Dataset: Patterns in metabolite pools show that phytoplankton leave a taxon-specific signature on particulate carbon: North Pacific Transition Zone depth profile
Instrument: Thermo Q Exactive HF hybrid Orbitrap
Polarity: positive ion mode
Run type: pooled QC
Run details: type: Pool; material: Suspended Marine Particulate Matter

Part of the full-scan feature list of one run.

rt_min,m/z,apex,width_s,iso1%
3.23,105.954,1.2e5,64,-
3.23,82.053,7.6e4,106,-
3.23,177.071,4.6e4,18,-
3.23,209.129,3.4e4,29,-
3.23,234.134,3.1e4,7,-
3.23,108.056,3.1e4,31,-
3.25,444.867,2.0e5,53,-
3.25,192.888,1.8e5,48,-
3.25,165.009,1.6e5,172,-
3.25,194.887,1.6e5,44,-
3.25,145.979,1.0e5,151,-
3.25,237.123,8.1e4,30,-
3.25,328.842,5.2e4,34,-
3.25,332.186,4.7e4,47,-
3.25,415.777,4.4e4,36,-
3.25,339.264,3.9e4,9,-
3.25,275.937,3.5e4,27,-
3.26,413.778,7.1e4,27,-
3.26,368.822,5.1e4,49,-
3.26,302.139,3.9e4,53,-
3.26,421.233,3.3e4,17,-
3.29,241.155,1.8e5,385,16
3.29,132.965,6.6e4,114,-
3.29,312.910,5.5e4,64,-
3.29,259.148,4.2e4,5,-
3.29,353.353,3.6e4,27,-
3.29,406.222,3.4e4,6,-
3.29,288.144,3.3e4,7,-
3.29,160.087,3.0e4,6,-
3.29,358.234,2.9e4,20,-
3.31,341.919,3.1e4,19,-
3.32,414.989,5.0e4,57,-
3.32,240.123,4.9e4,88,-
3.32,63.058,3.0e4,10,-
3.34,442.869,2.1e5,53,-
3.34,152.057,8.0e4,16,-
3.34,446.865,5.1e4,53,-
3.34,208.108,4.9e4,160,-
3.34,315.043,4.9e4,56,-
3.34,122.060,4.0e4,39,-
